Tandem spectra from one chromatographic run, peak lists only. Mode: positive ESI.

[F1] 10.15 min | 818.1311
STRONG (> 25 %): m/z 519.435 547.471 549.494 575.518
WEAK (≤ 25 %): m/z 495.447 521.447 521.477 535.484 536.476 545.451 547.498 573.488 575.482 801.692

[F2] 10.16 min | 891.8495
STRONG (> 25 %): m/z 88.113 577.520 578.523
WEAK (≤ 25 %): m/z 89.117 579.534 580.539 591.501 592.499 603.538 604.540 605.550 606.557 618.520 874.760

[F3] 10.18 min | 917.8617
STRONG (> 25 %): m/z 88.113 603.536 604.539
WEAK (≤ 25 %): m/z 89.116 577.520 578.523 605.551 606.551 617.512 618.519 630.556 631.573 632.572 900.770

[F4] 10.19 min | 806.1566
STRONG (> 25 %): m/z 507.437 521.461 535.484 537.493 551.523
WEAK (≤ 25 %): m/z 184.077 533.440 547.446 547.489 549.502 563.515

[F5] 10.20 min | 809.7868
STRONG (> 25 %): m/z 509.456 510.460 524.476 535.472 536.475 537.487 538.491 549.488 550.491 563.503 564.507 578.522
WEAK (≤ 25 %): m/z 522.460 523.472

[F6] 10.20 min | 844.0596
STRONG (> 25 %): m/z 573.491 575.504 577.504
WEAK (≤ 25 %): m/z 233.191 339.289 521.454 536.477 545.462 547.477 549.494 561.485 564.510 577.525 603.525

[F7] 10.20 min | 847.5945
STRONG (> 25 %): m/z 547.471 548.474 549.486 550.489 573.487 574.490 575.501 576.504 577.518 578.520 602.522 603.534 604.536 830.730

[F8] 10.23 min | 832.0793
STRONG (> 25 %): m/z 313.268 355.067 509.452 524.464 533.462 535.461 547.477 549.492 561.492 563.500 573.484 575.496 577.482 813.749

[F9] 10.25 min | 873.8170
STRONG (> 25 %): m/z 549.487 550.490 573.487 574.491 575.502 576.506 578.522 600.508 601.519 602.522 603.534 604.537 628.540 856.747

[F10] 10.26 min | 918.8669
STRONG (> 25 %): m/z 88.114 102.129 603.530 619.528 631.565
WEAK (≤ 25 %): m/z 89.116 577.513 577.537 604.535 605.550 617.513 883.772 901.770 901.814

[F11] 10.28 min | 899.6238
STRONG (> 25 %): m/z 575.503 576.507 599.504 600.507 601.519 602.522 604.539 628.539 882.764
WEAK (≤ 25 %): m/z 289.253 339.290 603.536 627.536 864.755

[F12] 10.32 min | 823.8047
STRONG (> 25 %): m/z 523.471 524.474 549.486 550.489 551.502 552.505 577.518 578.521
WEAK (≤ 25 %): m/z 313.274 521.457 522.459 606.553 806.730 821.124

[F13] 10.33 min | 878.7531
STRONG (> 25 %): m/z 576.505 577.509 578.512 579.515 605.539 606.545 607.546
WEAK (≤ 25 %): m/z 575.505 603.536 604.539 861.776

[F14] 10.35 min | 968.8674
STRONG (> 25 %): m/z 968.857
WEAK (≤ 25 %): m/z 88.113 575.501 575.536 577.520 579.527 603.547 631.568 669.539 951.774 951.813 965.746

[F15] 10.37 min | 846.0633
STRONG (> 25 %): m/z 523.479 547.471 549.477 563.504 573.482 575.500 577.524 603.532
WEAK (≤ 25 %): m/z 339.299 547.505 551.492 591.517 601.513 829.702

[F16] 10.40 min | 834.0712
STRONG (> 25 %): m/z 535.462 535.481 537.489 549.479 551.510 561.484 563.503 575.507 577.527 579.530
WEAK (≤ 25 %): m/z 549.530 553.504 576.514 589.516

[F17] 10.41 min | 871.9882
STRONG (> 25 %): m/z 549.487 573.491 575.499 601.522 603.533
WEAK (≤ 25 %): m/z 311.255 339.294 548.484 577.514 599.495 601.546 604.543 627.544 855.765

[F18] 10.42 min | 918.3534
STRONG (> 25 %): m/z 613.892 918.352
WEAK (≤ 25 %): m/z 612.886 614.896

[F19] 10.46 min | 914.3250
STRONG (> 25 %): m/z 589.518 590.519 591.528 603.534 604.536 610.872 614.519 615.530 632.632 897.784 914.329
WEAK (≤ 25 %): m/z 578.524 609.867 896.781

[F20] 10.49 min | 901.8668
STRONG (> 25 %): m/z 577.516 578.520 601.517 602.520 603.533 604.535 627.533 628.537 630.553 884.777
WEAK (≤ 25 %): m/z 289.253 339.289 576.507 866.768

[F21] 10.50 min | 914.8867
STRONG (> 25 %): m/z 589.519 603.534 615.534 629.550 897.792
WEAK (≤ 25 %): m/z 563.504 575.504 591.533 601.519 617.551 627.533 632.634 643.566 896.879

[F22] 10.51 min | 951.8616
STRONG (> 25 %): m/z 604.537 605.549 606.554 627.534 628.538 650.520 652.536 934.794
WEAK (≤ 25 %): m/z 339.289 340.293 603.531 630.554 649.519 651.531

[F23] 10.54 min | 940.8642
STRONG (> 25 %): m/z 603.536 641.548 923.803
WEAK (≤ 25 %): m/z 339.292 575.499 589.522 591.533 615.534 617.546 629.551 643.567 655.565 669.586 922.892

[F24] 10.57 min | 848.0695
STRONG (> 25 %): m/z 548.486 549.497 575.495 576.514 577.513 591.534
WEAK (≤ 25 %): m/z 549.472 565.524 565.544 575.520 578.524 603.525 604.514 604.571

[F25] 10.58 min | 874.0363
STRONG (> 25 %): m/z 551.501 574.495 575.503 577.520 603.535
WEAK (≤ 25 %): m/z 549.487 550.485 576.500 591.528 601.506 602.522 604.528 605.539 857.783

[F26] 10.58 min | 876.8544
STRONG (> 25 %): m/z 577.517 603.532 605.547
WEAK (≤ 25 %): m/z 265.253 339.290 549.488 551.504 575.503 578.526 579.098 579.524 631.567 859.775 874.003

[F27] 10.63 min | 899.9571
STRONG (> 25 %): m/z 575.507 576.503 577.518 601.522 603.538 627.538
WEAK (≤ 25 %): m/z 289.253 339.290 599.512 600.505 602.523 628.544 882.764 883.771

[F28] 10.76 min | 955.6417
STRONG (> 25 %): m/z 577.520 578.523 603.536 604.539 628.539 631.566 632.570 655.566 656.570 682.586 938.825
WEAK (≤ 25 %): m/z 627.534 630.555 920.816

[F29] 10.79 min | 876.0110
STRONG (> 25 %): m/z 575.500 576.510 577.517 603.531 604.537
WEAK (≤ 25 %): m/z 552.517 578.531 579.545 601.515 602.515 602.542 605.572 606.547 858.772

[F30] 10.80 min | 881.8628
STRONG (> 25 %): m/z 578.522 579.527 580.533 581.540 582.543 606.552 607.556 608.560
WEAK (≤ 25 %): m/z 552.503 553.511 554.512 577.519 605.551 864.798

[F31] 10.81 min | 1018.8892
STRONG (> 25 %): m/z 1018.881
WEAK (≤ 25 %): m/z 627.542 641.552 655.572 669.577 673.616 681.589 683.597 695.592 709.604 719.601 936.809 985.810 1001.855

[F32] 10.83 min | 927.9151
STRONG (> 25 %): m/z 603.536 604.538 627.537 628.540 629.551 910.797
WEAK (≤ 25 %): m/z 339.292 577.517 578.528 602.519 605.552 630.557 655.557 911.813

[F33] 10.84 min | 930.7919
STRONG (> 25 %): m/z 577.519 603.533 605.548 629.550 631.565 657.581 913.823
WEAK (≤ 25 %): m/z 265.252 339.290 575.504 633.587 659.598 895.815 927.878

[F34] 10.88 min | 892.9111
STRONG (> 25 %): m/z 565.520 577.520 591.534 593.549 605.550 619.566
WEAK (≤ 25 %): m/z 551.504 563.504 579.535 607.565 621.581 633.583 875.807 889.982

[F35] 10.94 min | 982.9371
STRONG (> 25 %): m/z 577.519 603.534 605.549 631.565 655.565 659.597 683.596 709.612 965.852
WEAK (≤ 25 %): m/z 629.551 657.582 681.582 685.613 947.844

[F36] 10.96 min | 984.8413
STRONG (> 25 %): m/z 606.555 607.558 660.602 661.607 683.595 684.602 685.609 967.864
WEAK (≤ 25 %): m/z 605.550 632.572 633.575 657.575 659.598 711.622

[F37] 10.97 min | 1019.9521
STRONG (> 25 %): m/z 369.350 937.826
WEAK (≤ 25 %): m/z 102.128 603.536 629.546 631.563 655.562 659.610 681.584 685.628 709.618 735.640 991.882 1008.897

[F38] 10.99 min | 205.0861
STRONG (> 25 %): m/z 149.022
WEAK (≤ 25 %): m/z 93.037 121.029 122.937 127.959 128.955 163.966 163.972 169.962 169.971 170.966 187.996 188.069 205.085

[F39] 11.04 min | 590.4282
STRONG (> 25 %): m/z 590.426
WEAK (≤ 25 %): m/z 89.057 121.063 133.090 147.077 177.116 247.202 291.232 317.251 427.298 447.244 485.364 573.392 573.422

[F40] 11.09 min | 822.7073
STRONG (> 25 %): m/z 369.351 523.470 549.485 551.503 577.519
WEAK (≤ 25 %): m/z 147.117 189.160 211.202 313.280 535.464 550.506 579.533 605.544 805.731

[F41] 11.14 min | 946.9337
STRONG (> 25 %): m/z 563.505 577.519 591.536 619.567 647.597 659.599 661.613 673.614 675.630 687.630
WEAK (≤ 25 %): m/z 549.490 603.535 633.582 645.582

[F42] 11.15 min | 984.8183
STRONG (> 25 %): m/z 601.519 603.535 633.582 659.597 661.613 683.598 685.613 687.629 711.630 713.645 967.871
WEAK (≤ 25 %): m/z 605.550 629.552 655.568

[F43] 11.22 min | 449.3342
STRONG (> 25 %): m/z 59.063
WEAK (≤ 25 %): m/z 366.182

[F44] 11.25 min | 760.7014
STRONG (> 25 %): m/z 184.073 369.351
WEAK (≤ 25 %): m/z 383.372 496.353 758.146 760.708

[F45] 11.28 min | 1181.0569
STRONG (> 25 %): m/z 881.763 1181.039
WEAK (≤ 25 %): m/z 573.490 575.503 577.516 599.505 601.518 603.533 627.538 629.549 863.755 883.775 907.770 909.812

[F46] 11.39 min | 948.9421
STRONG (> 25 %): m/z 549.488 563.504 577.520 649.614 663.629 675.628 677.644 689.646 703.660
WEAK (≤ 25 %): m/z 535.472 565.517 591.536 647.598 661.613

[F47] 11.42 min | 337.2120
STRONG (> 25 %): m/z 59.063 337.215
WEAK (≤ 25 %): m/z 58.903 88.115 236.139 279.090 295.221 320.296

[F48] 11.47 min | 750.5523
STRONG (> 25 %): m/z 750.558
WEAK (≤ 25 %): m/z 88.112 149.127 363.318 369.350 370.357 370.378 371.359 371.385 715.665 733.670 733.694

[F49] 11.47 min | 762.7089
STRONG (> 25 %): m/z 369.351 383.366 762.707
WEAK (≤ 25 %): m/z 161.132 175.150 184.074 203.182 243.209 301.288 313.289 367.343 381.354 745.658 745.690

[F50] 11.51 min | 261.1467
STRONG (> 25 %): m/z 98.977 99.974 159.031
WEAK (≤ 25 %): m/z 160.004

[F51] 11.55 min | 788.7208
STRONG (> 25 %): m/z 184.073 369.352 383.364 788.727
WEAK (≤ 25 %): m/z 161.135 163.147 185.069 189.167 243.204 301.288 381.348 603.547 745.463 771.683

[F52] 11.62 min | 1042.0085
STRONG (> 25 %): m/z 629.550 630.554 715.659 716.663 741.675 742.679 1024.935
WEAK (≤ 25 %): m/z 658.584 688.629 689.642 690.648 744.693 768.693 1006.920

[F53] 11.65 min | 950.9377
STRONG (> 25 %): m/z 551.502 565.517 663.628 677.645 691.661
WEAK (≤ 25 %): m/z 537.488 579.534 649.610 651.603 705.670

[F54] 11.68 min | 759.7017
STRONG (> 25 %): m/z 759.701
WEAK (≤ 25 %): m/z 184.074 257.223 259.241 287.273 365.345 367.335 369.351 389.334 391.357 471.428 605.521 647.580 651.636

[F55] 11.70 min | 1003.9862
STRONG (> 25 %): m/z 603.535 604.538 703.660 704.662
WEAK (≤ 25 %): m/z 589.519 590.522 618.554 689.639 690.647 717.675 718.680 730.675 732.693 986.919

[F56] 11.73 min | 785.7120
STRONG (> 25 %): m/z 785.711
WEAK (≤ 25 %): m/z 161.133 184.071 185.077 215.187 227.184 287.275 301.291 365.312 367.331 369.353 403.343 417.371 644.595

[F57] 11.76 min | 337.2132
STRONG (> 25 %): m/z 59.063 337.212
WEAK (≤ 25 %): m/z 208.177 216.949 254.180 279.083

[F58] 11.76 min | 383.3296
STRONG (> 25 %): m/z 301.142 383.334
WEAK (≤ 25 %): m/z 81.072 102.130 123.116 133.103 161.134 189.165 215.181 217.193 271.236 287.275 301.289 313.294

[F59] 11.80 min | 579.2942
STRONG (> 25 %): m/z 301.141
WEAK (≤ 25 %): m/z 579.289

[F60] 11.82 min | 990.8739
STRONG (> 25 %): m/z 577.517 605.549 689.643 691.658 717.673
WEAK (≤ 25 %): m/z 265.252 549.487 579.533 661.612 663.627 719.690 745.708 973.917 987.771

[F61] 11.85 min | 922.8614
STRONG (> 25 %): m/z 623.577 649.592 922.857
WEAK (≤ 25 %): m/z 367.338 369.349 621.572 651.608

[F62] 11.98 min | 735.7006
STRONG (> 25 %): m/z 735.700
WEAK (≤ 25 %): m/z 184.071 243.215 287.276 327.312 349.337 367.338 369.351 433.401 447.420 459.421 581.533 583.552 623.578

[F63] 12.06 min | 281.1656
STRONG (> 25 %): m/z 149.022 150.026 151.028
WEAK (≤ 25 %): m/z 121.028 122.032 123.033 205.085 206.091 207.091 281.166

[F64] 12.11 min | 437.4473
STRONG (> 25 %): m/z 88.112 261.045 377.128
WEAK (≤ 25 %): m/z 149.023 150.024 160.991 217.051 279.157 350.345 377.243 378.128 392.286 420.339 437.445

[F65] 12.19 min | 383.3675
STRONG (> 25 %): m/z 301.140 383.367
WEAK (≤ 25 %): m/z 135.117 147.117 149.132 161.132 163.146 175.148 189.165 229.194 271.243 287.275 301.289 313.288

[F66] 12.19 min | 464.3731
STRONG (> 25 %): m/z 74.098 464.375
WEAK (≤ 25 %): m/z 88.112 207.032 339.355 341.021 343.002 343.022 381.293 431.069 431.096 446.272 447.100 447.120

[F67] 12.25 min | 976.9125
STRONG (> 25 %): m/z 649.589 677.627 976.902
WEAK (≤ 25 %): m/z 367.339 369.349 485.441 565.532 593.546 621.559 623.588 651.610 675.606 703.642 703.668

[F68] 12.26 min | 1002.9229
STRONG (> 25 %): m/z 1002.927
WEAK (≤ 25 %): m/z 369.349 603.518 603.545 621.561 623.579 647.579 649.594 675.605 677.639 703.646 715.655 729.663 985.892

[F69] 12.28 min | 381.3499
STRONG (> 25 %): m/z 102.128 103.131 381.353
WEAK (≤ 25 %): m/z 60.082 109.102 135.117 147.114 161.129 203.177 229.194 257.227 299.274 311.277 320.945

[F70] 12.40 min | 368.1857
STRONG (> 25 %): m/z 88.113 89.117
WEAK (≤ 25 %): m/z 90.108 90.119 199.967 323.312 326.210 351.236

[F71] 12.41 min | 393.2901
STRONG (> 25 %): m/z 149.022 150.025 151.028 393.291
WEAK (≤ 25 %): m/z 57.072 71.087 113.131 167.033 168.038 169.037 263.155 279.166 280.166 281.166

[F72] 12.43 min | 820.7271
STRONG (> 25 %): m/z 521.455 547.472 549.484 575.501
WEAK (≤ 25 %): m/z 265.258 550.490 551.493 577.509 577.536 603.538 743.612 743.648 785.717 803.699

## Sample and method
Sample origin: Homo sapiens
Dose: 200 µM oleate for 24 h
Material: HuH-7_Lok liver cell line cells
Medium: delipidated serum DMEM
Strain: HuH-7_Lok
Treatment: BSA-oleate
Genotype: non-targeting shRNA control
Dataset: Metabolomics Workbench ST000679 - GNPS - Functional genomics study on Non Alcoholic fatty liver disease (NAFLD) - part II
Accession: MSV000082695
